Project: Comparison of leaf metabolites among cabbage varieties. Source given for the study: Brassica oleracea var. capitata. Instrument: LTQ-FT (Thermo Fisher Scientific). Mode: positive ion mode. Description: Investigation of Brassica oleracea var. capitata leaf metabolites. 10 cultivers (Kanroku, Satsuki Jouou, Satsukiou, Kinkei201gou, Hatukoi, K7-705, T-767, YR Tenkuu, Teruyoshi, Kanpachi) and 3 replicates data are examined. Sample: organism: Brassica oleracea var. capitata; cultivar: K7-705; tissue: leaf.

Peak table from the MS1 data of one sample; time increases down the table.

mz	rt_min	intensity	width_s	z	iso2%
202.087	21.23	8.1e3	11	-	-
324.207	21.26	1.3e4	32	-	-
235.173	21.26	7.5e3	119	-	-
737.228	21.33	5.4e4	8	1	-
1104.703	21.39	1.3e4	33	-	-
1101.734	21.39	8.0e3	21	-	-
640.286	21.51	1.0e4	15	-	-
199.029	21.51	9.1e3	26	-	-
559.341	21.51	7.1e3	24	-	-
610.273	21.54	2.2e4	105	-	-
198.185	21.54	1.5e4	33	-	-
239.212	21.54	9.9e3	71	-	-
249.206	21.57	1.9e4	28	-	-
545.943	21.57	7.7e3	15	-	-
609.235	21.57	7.6e3	45	-	-
294.263	21.61	1.2e4	23	-	-
1102.620	21.61	8.8e3	70	-	-
446.291	21.66	2.8e4	13	-	-
223.625	21.66	1.2e4	15	-	-
377.046	21.66	8.7e3	26	-	-
212.115	21.66	7.6e3	9	-	-
249.206	21.69	2.1e4	10	-	-
195.087	21.69	7.6e3	47	-	-
610.305	21.72	9.0e3	81	-	-
493.116	21.75	1.1e4	24	-	-
541.273	21.75	7.6e3	12	-	-
758.250	21.78	4.3e4	10	1	-
613.211	21.78	9.2e3	22	-	-
469.339	21.78	8.1e3	84	-	-
381.035	21.82	2.7e4	36	-	-
1140.655	21.85	1.5e4	67	-	-
377.032	21.85	1.4e4	230	-	-
199.029	21.85	1.1e4	38	-	-
380.028	21.90	2.8e4	353	-	-
382.029	21.90	1.9e4	13	-	-
834.408	21.90	1.2e4	48	-	-
324.207	21.90	1.1e4	29	-	-
207.159	21.90	1.1e4	20	-	-
611.263	21.90	7.7e3	18	-	-
611.276	21.90	7.6e3	15	-	-
470.357	21.96	2.7e4	128	-	-
811.903	21.96	1.4e4	15	-	-
1495.699	21.96	1.3e4	83	-	-
612.289	21.96	9.5e3	44	-	-
469.124	21.99	3.2e4	8	-	-
811.376	21.99	2.1e4	256	-	-
379.044	21.99	8.9e3	40	-	-
1146.753	22.03	2.8e4	68	1	20
1132.737	22.03	1.2e4	24	-	-
381.035	22.06	2.7e4	30	-	-
382.029	22.09	2.0e4	17	-	-
198.185	22.09	1.5e4	24	-	-
818.396	22.14	1.1e4	38	-	-
266.235	22.14	8.6e3	21	-	-
359.749	22.24	1.1e4	13	-	-
269.810	22.24	1.0e4	17	-	-
469.348	22.24	8.2e3	90	-	-
224.185	22.27	2.1e4	39	-	-
294.263	22.27	9.2e3	35	-	-
142.097	22.27	8.5e3	33	-	-
1120.651	22.27	7.3e3	13	-	-
320.112	22.31	1.3e4	11	-	-
1118.763	22.31	1.1e4	97	-	-
382.029	22.36	2.5e4	16	-	-
539.618	22.36	1.2e4	17	-	-
267.236	22.36	9.8e3	48	-	-
1132.737	22.36	9.3e3	23	-	-
380.022	22.39	2.0e4	148	-	-
198.185	22.39	1.8e4	45	-	-
380.038	22.39	1.4e4	18	-	-
610.296	22.39	1.3e4	16	-	-
811.877	22.39	8.7e3	143	-	-
697.233	22.45	3.9e4	9	-	-
612.207	22.45	2.6e4	167	-	-
938.329	22.49	2.2e4	13	-	-
249.206	22.49	2.1e4	13	-	-
726.359	22.49	1.9e4	27	-	-
1119.649	22.49	1.3e4	41	-	-
1104.707	22.49	8.2e3	36	-	-
540.604	22.49	7.1e3	24	-	-
610.211	22.52	1.4e4	156	-	-
811.440	22.52	7.4e3	35	-	-
378.039	22.60	4.5e4	122	-	-
249.206	22.60	2.1e4	8	-	-
598.249	22.67	1.6e4	7	-	-
469.360	22.67	6.9e3	22	-	-
1139.651	22.72	1.8e4	189	-	-
493.117	22.72	1.3e4	27	-	-
495.114	22.72	1.2e4	30	-	-
309.997	22.75	1.4e4	41	-	-
469.339	22.75	8.5e3	33	-	-
267.236	22.75	8.5e3	36	-	-
626.278	22.80	9.0e3	35	-	-
376.042	22.86	4.4e4	251	-	-
320.112	22.86	2.4e4	8	-	-
307.094	22.86	2.0e4	8	-	-
755.085	22.89	2.3e4	7	-	-
376.060	22.89	1.2e4	18	-	-
294.264	22.89	1.2e4	42	-	-
1495.702	22.89	1.2e4	22	-	-
223.623	22.89	1.2e4	20	-	-
417.087	22.89	1.1e4	8	-	-
306.085	22.89	1.1e4	11	-	-
1123.717	22.89	9.3e3	19	-	-
628.202	22.91	3.6e4	6	-	-
351.155	22.91	3.1e4	14	-	-
683.125	22.91	2.5e4	14	1	-
635.145	22.91	2.1e4	8	-	-
681.127	22.91	2.1e4	18	-	-
224.185	22.91	2.0e4	11	-	-
914.318	22.91	1.5e4	14	1	-
142.097	22.91	9.7e3	14	-	-
381.024	22.91	7.0e3	19	-	-
323.130	22.94	3.5e4	13	1	56
962.961	22.94	2.2e4	14	2	-
633.168	22.94	2.0e4	13	-	-
344.053	22.94	1.3e4	18	-	-
376.022	22.94	7.4e3	30	-	-
643.213	22.97	2.2e4	11	-	-
660.239	22.97	2.0e4	11	-	-
914.348	22.97	1.8e4	6	-	-
411.140	22.97	1.7e4	8	-	-
355.149	22.99	3.2e4	14	-	-
324.207	22.99	1.1e4	55	-	-
551.853	23.06	2.2e4	98	-	-
381.035	23.09	2.9e4	21	-	-
1139.651	23.09	1.6e4	14	-	-
613.211	23.09	8.8e3	20	-	-
810.899	23.13	4.6e4	68	1	-
609.291	23.13	4.3e4	25	-	-
494.115	23.13	3.4e4	9	-	-
812.419	23.13	1.2e4	137	-	-
819.414	23.16	1.2e4	9	-	-
382.029	23.19	2.4e4	17	-	-
198.185	23.19	1.3e4	12	-	-
324.207	23.19	9.9e3	35	-	-
493.116	23.19	6.8e3	17	-	-
899.281	23.22	3.5e4	8	-	-
781.275	23.22	2.3e4	6	-	-
309.997	23.22	1.2e4	43	-	-
1102.619	23.22	8.6e3	25	-	-
1495.703	23.27	1.7e4	42	-	-
266.228	23.27	1.0e4	232	-	-
378.018	23.27	7.0e3	38	-	-
391.045	23.30	5.3e4	11	-	-
1187.531	23.30	2.3e4	8	2	-
772.301	23.30	1.9e4	9	-	-
308.000	23.30	1.6e4	50	-	-
408.071	23.30	1.6e4	8	-	-
207.159	23.30	9.3e3	22	-	-
376.043	23.32	4.1e4	25	-	-
532.183	23.32	3.3e4	9	-	-
1363.513	23.32	3.2e4	11	-	-
223.624	23.32	1.2e4	43	-	-
239.212	23.32	9.1e3	92	-	-
353.141	23.35	2.1e4	8	-	-
465.165	23.35	1.7e4	6	-	-
1123.601	23.35	1.0e4	68	-	-
711.138	23.38	4.5e4	14	1	-
671.179	23.38	1.6e4	7	-	-
570.281	23.38	1.5e4	8	-	-
670.201	23.38	1.5e4	7	-	-
198.185	23.38	1.3e4	11	-	-
223.622	23.38	1.1e4	38	-	-
353.138	23.40	4.8e4	11	-	-
381.165	23.40	3.8e4	13	-	-
688.204	23.40	2.6e4	8	-	-
688.221	23.40	1.9e4	7	-	-
308.000	23.40	1.6e4	30	-	-
944.326	23.40	1.6e4	13	1	-
810.955	23.40	9.8e3	57	-	-
977.964	23.43	1.5e4	8	2	-
1119.769	23.43	1.0e4	29	-	-
294.264	23.43	8.4e3	82	-	-
142.097	23.43	7.6e3	43	-	-
380.038	23.46	1.4e4	25	-	-
385.158	23.46	1.3e4	19	-	-
818.396	23.54	7.4e3	24	-	-
475.181	23.60	4.6e4	8	-	-
350.123	23.60	1.9e4	10	-	-
198.185	23.60	1.2e4	20	-	-
378.039	23.64	4.6e4	101	-	-
471.136	23.64	4.5e4	8	-	-
382.029	23.64	2.4e4	48	-	-
224.185	23.64	2.4e4	25	-	-
742.219	23.64	2.1e4	15	-	-
492.207	23.64	1.9e4	8	-	-
199.029	23.64	1.3e4	59	-	-
811.440	23.64	9.1e3	23	-	-
610.305	23.64	7.8e3	51	-	-
381.027	23.64	7.4e3	17	-	-
469.353	23.67	5.1e4	32	-	-
625.275	23.67	2.8e4	802	-	-
381.035	23.70	3.1e4	35	-	-
385.151	23.70	8.8e3	11	-	-
723.213	23.75	3.6e4	9	-	-
628.317	23.75	1.6e4	18	-	-
976.408	23.75	1.4e4	9	-	-
610.273	23.79	1.9e4	20	-	-
593.280	23.79	1.2e4	15	-	-
575.268	23.79	1.1e4	11	-	-
198.185	23.82	1.6e4	24	-	-
1146.752	23.85	2.1e4	37	-	-
811.401	23.88	2.4e4	45	-	-
224.185	23.92	2.1e4	22	-	-
1013.333	23.96	3.6e4	11	-	-
267.236	23.96	8.6e3	26	-	-
223.625	24.00	9.8e3	23	-	-
239.212	24.00	9.4e3	89	-	-
609.235	24.00	7.9e3	62	-	-
1147.755	24.03	1.2e4	51	-	-
657.265	24.07	7.4e3	28	-	-
378.016	24.10	6.8e3	11	-	-
470.356	24.14	3.1e4	69	-	-
382.029	24.14	2.2e4	15	-	-
223.619	24.14	7.8e3	17	-	-
810.436	24.18	1.9e4	329	1	-
308.000	24.18	1.7e4	50	-	-
309.997	24.22	1.5e4	74	-	-
142.097	24.22	6.9e3	26	-	-
502.080	24.25	2.8e4	17	-	-
903.292	24.28	2.1e4	9	-	-
640.286	24.28	1.3e4	20	-	-
626.278	24.28	1.1e4	67	-	-
1133.740	24.31	8.5e3	22	-	-
1121.730	24.35	1.6e4	56	-	-
819.415	24.35	1.2e4	52	-	-
495.114	24.35	1.2e4	39	-	-
469.353	24.40	5.1e4	23	-	-
224.185	24.40	2.3e4	45	-	-
382.029	24.40	2.0e4	9	-	-
1119.768	24.40	6.9e3	19	-	-
493.117	24.43	9.7e3	42	-	-
834.407	24.46	9.8e3	17	-	-
612.289	24.46	8.1e3	22	-	-
199.029	24.49	1.2e4	80	-	-
391.284	24.49	9.1e3	32	-	-
382.029	24.52	2.0e4	19	-	-
1104.707	24.52	1.1e4	8	-	-
267.236	24.52	8.2e3	25	-	-
457.290	24.56	5.3e4	8	-	-
1140.654	24.59	1.6e4	36	-	-
355.063	24.63	2.3e4	10	-	-
178.033	24.63	1.8e4	10	-	-
178.036	24.63	1.6e4	12	-	-
1495.713	24.63	1.6e4	303	-	-
810.453	24.63	1.1e4	154	-	-
818.897	24.63	8.5e3	34	-	-
545.943	24.66	8.7e3	16	-	-
556.098	24.69	3.9e4	7	-	-
381.035	24.72	2.8e4	21	-	-
812.421	24.72	1.3e4	43	-	-
1123.596	24.72	9.4e3	45	1	-
249.206	24.78	2.4e4	37	-	-
640.286	24.78	1.2e4	9	-	-
142.097	24.78	9.8e3	50	-	-
811.878	24.81	1.3e4	38	-	-
1147.757	24.81	1.1e4	20	-	-
608.136	24.90	3.1e4	9	-	-
381.035	24.90	2.7e4	9	-	-
382.029	24.90	2.1e4	17	-	-
198.185	24.90	1.7e4	13	-	-
811.902	24.96	1.2e4	44	-	-
469.347	24.96	1.2e4	17	-	-
469.339	24.96	8.3e3	130	-	-
657.265	24.96	7.8e3	48	-	-
526.142	24.99	3.4e4	8	-	-
380.036	24.99	1.7e4	17	-	-
545.944	25.03	9.3e3	36	-	-
834.908	25.03	8.3e3	13	-	-
207.159	25.03	8.0e3	15	-	-
531.103	25.06	3.3e4	9	-	-
224.185	25.06	2.0e4	15	-	-
223.623	25.06	1.1e4	37	-	-
540.928	25.06	6.9e3	11	-	-
308.000	25.14	1.7e4	33	-	-
199.029	25.18	1.6e4	37	-	-
391.284	25.18	1.1e4	30	-	-
978.263	25.21	3.0e4	11	1	-
249.206	25.21	2.4e4	46	-	-
198.185	25.21	1.4e4	31	-	-
381.035	25.24	3.1e4	22	-	-
978.297	25.24	2.0e4	8	-	-
224.185	25.24	1.5e4	15	-	-
612.288	25.24	1.1e4	44	-	-
493.117	25.27	1.1e4	22	-	-
1119.767	25.27	8.7e3	33	-	-
1147.755	25.32	1.2e4	73	-	-
810.955	25.32	1.0e4	30	-	-
1123.718	25.32	7.8e3	91	-	-
223.619	25.32	7.1e3	33	-	-
381.035	25.36	2.5e4	13	-	-
379.029	25.39	1.4e4	193	-	-
541.614	25.39	8.5e3	16	-	-
377.046	25.39	8.3e3	63	-	-
241.074	25.42	8.6e3	32	-	-
266.235	25.42	8.2e3	35	-	-
378.018	25.46	7.2e3	34	-	-
235.185	25.46	6.8e3	28	-	-
207.159	25.49	9.9e3	24	-	-
198.185	25.54	1.7e4	22	-	-
199.029	25.54	1.5e4	38	-	-
948.313	25.57	4.7e4	9	-	-
707.186	25.57	2.3e4	11	-	-
378.039	25.60	5.3e4	37	-	-
381.035	25.60	3.2e4	17	-	-
224.185	25.60	2.1e4	32	-	-
818.898	25.60	9.2e3	26	-	-
1118.792	25.60	7.0e3	24	-	-
610.211	25.64	1.7e4	15	-	-
309.997	25.64	1.4e4	86	-	-
308.000	25.67	1.6e4	37	-	-
1104.706	25.67	1.1e4	33	-	-
818.372	25.70	7.8e3	33	-	-
978.322	25.74	2.6e4	17	1	-
324.207	25.74	1.3e4	59	-	-
1102.620	25.74	8.8e3	35	-	-
609.235	25.79	1.1e4	89	-	-
294.264	25.79	7.4e3	21	-	-
534.052	25.82	1.7e4	17	-	-
834.407	25.82	9.8e3	88	-	-
611.264	25.82	9.7e3	57	-	-
142.097	25.82	8.8e3	19	-	-
235.173	25.82	7.7e3	94	-	-
819.414	25.88	1.3e4	44	-	-
657.265	25.88	8.3e3	33	-	-
1133.742	25.92	9.4e3	34	-	-
811.880	25.92	7.5e3	15	-	-
223.619	25.98	7.1e3	24	-	-
224.185	26.03	1.8e4	14	-	-
1119.766	26.03	7.0e3	35	-	-
381.035	26.09	3.4e4	8	-	-
308.000	26.09	2.1e4	16	-	-
306.097	26.09	1.5e4	16	-	-
551.351	26.12	3.7e4	94	-	-
382.029	26.12	2.4e4	13	-	-
223.622	26.12	1.0e4	34	-	-
810.373	26.16	4.8e4	1419	-	-
811.876	26.16	8.2e3	51	-	-
540.604	26.19	1.4e4	24	-	-
495.113	26.19	1.3e4	40	-	-
579.269	26.19	7.1e3	26	-	-
430.170	26.27	1.4e4	11	-	-
294.264	26.27	9.6e3	17	-	-
249.206	26.31	2.1e4	33	-	-
198.185	26.31	1.5e4	26	-	-
381.035	26.34	3.1e4	13	-	-
391.284	26.34	1.0e4	55	-	-
1124.602	26.34	7.7e3	54	-	-
199.029	26.37	1.4e4	11	-	-
308.000	26.37	1.3e4	20	-	-
269.814	26.37	1.1e4	13	-	-
541.280	26.41	2.5e4	28	-	-
539.616	26.41	1.5e4	15	-	-
1133.741	26.41	9.9e3	17	-	-
811.439	26.41	7.7e3	41	-	-
224.185	26.44	2.9e4	20	-	-
142.097	26.44	8.8e3	13	-	-
198.185	26.49	1.7e4	15	-	-
687.496	26.49	8.6e3	37	-	-
207.159	26.52	2.0e4	15	-	-
811.902	26.52	1.0e4	33	-	-
610.274	26.55	2.2e4	24	-	-
249.206	26.55	2.2e4	15	-	-
308.000	26.55	1.5e4	25	-	-
199.029	26.55	1.2e4	28	-	-
810.955	26.59	7.0e3	32	-	-
810.938	26.62	1.6e4	45	-	-
142.097	26.62	1.4e4	28	-	-
626.278	26.62	1.1e4	24	-	-
469.347	26.62	7.5e3	49	-	-
612.288	26.65	1.2e4	42	-	-
309.997	26.70	1.6e4	45	-	-
495.114	26.70	1.0e4	20	-	-
737.193	26.73	2.3e4	16	-	-
378.039	26.77	5.0e4	54	-	-
249.206	26.77	2.0e4	14	-	-
540.603	26.77	1.1e4	20	-	-
381.035	26.82	3.4e4	34	-	-
540.593	26.82	1.3e4	181	-	-
241.074	26.82	1.0e4	56	-	-
336.107	26.92	2.9e4	8	-	-
686.484	26.92	7.5e3	32	-	-
223.619	26.95	1.1e4	62	-	-
711.495	26.95	7.3e3	17	-	-
224.185	26.98	2.4e4	28	-	-
207.159	26.98	1.2e4	13	-	-
382.029	27.03	2.1e4	21	-	-
198.185	27.07	1.6e4	34	-	-
269.811	27.07	1.1e4	9	-	-
359.748	27.07	1.1e4	15	-	-
539.622	27.10	1.2e4	15	-	-
378.039	27.13	5.3e4	45	-	-
545.943	27.13	1.2e4	18	-	-
811.876	27.13	8.1e3	22	-	-
541.281	27.16	2.6e4	69	-	-
379.034	27.16	2.0e4	150	-	-
811.901	27.16	1.2e4	13	-	-
199.029	27.20	1.5e4	30	-	-
1118.763	27.20	1.2e4	79	-	-
